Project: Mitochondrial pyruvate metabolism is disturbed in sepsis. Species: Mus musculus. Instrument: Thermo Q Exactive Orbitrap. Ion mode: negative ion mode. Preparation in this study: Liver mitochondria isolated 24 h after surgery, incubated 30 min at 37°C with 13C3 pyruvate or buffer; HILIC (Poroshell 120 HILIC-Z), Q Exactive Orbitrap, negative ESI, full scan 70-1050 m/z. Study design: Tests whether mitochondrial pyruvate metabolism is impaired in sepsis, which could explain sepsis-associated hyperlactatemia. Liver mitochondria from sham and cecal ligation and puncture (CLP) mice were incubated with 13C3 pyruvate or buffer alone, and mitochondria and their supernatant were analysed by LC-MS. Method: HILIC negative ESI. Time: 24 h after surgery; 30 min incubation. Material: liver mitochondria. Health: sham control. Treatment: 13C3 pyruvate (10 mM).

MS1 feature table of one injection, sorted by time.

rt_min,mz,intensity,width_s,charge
1.40,234.975,5.0e6,10,-
1.41,317.975,3.2e6,25,-
1.42,232.974,1.2e6,22,-
1.43,316.977,1.6e6,22,-
1.44,318.972,6.1e5,23,-
1.46,212.074,1.5e7,13,-
1.46,234.975,4.7e6,6,-
1.46,99.009,9.4e5,13,-
1.46,141.020,7.2e5,5,1
1.46,249.977,5.3e5,26,-
1.46,155.001,8.1e5,24,-
1.48,145.062,8.6e6,2,1
1.48,156.028,1.6e6,3,-
1.48,480.122,1.3e6,3,1
1.48,350.042,1.3e6,3,1
1.48,432.046,7.7e5,4,-
1.48,295.051,6.1e5,3,-
1.48,320.032,5.7e5,3,-
1.48,562.126,5.3e5,4,-
1.48,514.050,5.2e5,3,-
1.49,316.114,8.7e6,3,1
1.49,104.035,5.8e6,3,1
1.49,186.038,5.6e6,3,1
1.49,214.048,5.4e6,3,1
1.49,131.046,2.8e6,3,-
1.49,398.118,2.6e6,3,1
1.49,242.079,2.4e6,3,1
1.49,213.049,1.7e6,4,-
1.49,268.040,1.5e6,3,-
1.49,296.050,1.1e6,3,-
1.49,202.083,1.1e6,2,-
1.49,74.025,6.5e5,3,-
1.49,473.073,5.6e5,4,-
1.49,231.059,5.4e5,2,-
1.49,378.052,4.6e5,3,-
1.50,227.064,6.3e6,3,1
1.50,173.053,3.7e6,3,-
1.50,91.050,3.6e6,3,-
1.50,170.043,2.8e6,3,-
1.50,88.040,2.1e6,3,-
1.50,309.066,2.0e6,3,1
1.50,175.072,1.6e6,3,-
1.50,127.051,1.2e6,3,-
1.50,391.069,1.0e6,4,-
1.50,272.085,8.2e5,3,-
1.50,255.056,8.0e5,3,-
1.50,337.057,7.3e5,3,-
1.50,252.045,5.7e5,3,-
1.50,334.047,5.0e5,3,-
1.50,161.057,4.9e5,4,-
1.50,419.061,4.6e5,3,-
1.51,124.007,6.2e6,3,-
1.51,325.123,8.8e5,3,-
1.51,206.010,7.6e5,3,-
1.51,284.097,6.2e5,3,-
1.51,286.100,4.7e5,2,-
1.52,118.051,5.2e6,3,1
1.52,239.076,4.1e6,3,1
1.52,200.053,3.8e6,3,1
1.52,186.100,3.5e6,3,1
1.52,216.098,2.1e6,3,-
1.52,246.120,2.0e6,3,-
1.52,298.112,1.4e6,3,-
1.52,321.078,1.2e6,3,-
1.52,191.067,8.5e5,3,-
1.52,282.056,8.2e5,3,-
1.52,259.103,6.1e5,2,-
1.52,364.058,6.1e5,2,-
1.52,328.122,6.0e5,3,-
1.52,305.156,5.1e5,2,-
1.52,185.093,4.8e5,3,-
1.53,179.056,1.2e7,3,1
1.53,113.024,2.8e6,48,-
1.53,89.024,2.5e6,4,-
1.53,159.077,2.5e6,3,-
1.53,119.035,2.1e6,7,-
1.53,143.035,1.8e6,6,1
1.53,727.187,1.0e6,3,1
1.53,232.093,8.4e5,3,-
1.53,71.014,7.9e5,6,-
1.53,542.169,6.4e5,3,-
1.53,225.061,5.7e5,3,-
1.53,587.117,5.0e5,3,-
1.54,161.045,1.0e7,4,1
1.54,645.185,5.9e6,3,1
1.54,423.110,4.7e6,3,1
1.54,565.136,4.5e6,3,1
1.54,101.024,3.6e6,49,1
1.54,469.116,1.8e6,3,1
1.54,807.235,1.3e6,3,1
1.54,189.088,1.0e6,3,-
1.54,505.114,1.0e6,3,-
1.54,647.138,1.0e6,3,-
1.54,303.068,9.9e5,3,-
1.54,97.029,6.9e5,5,-
1.54,521.171,6.7e5,3,-
1.54,499.106,6.0e5,3,-
1.54,274.139,6.0e5,3,-
1.54,585.164,5.3e5,3,-
1.54,622.219,5.0e5,3,-
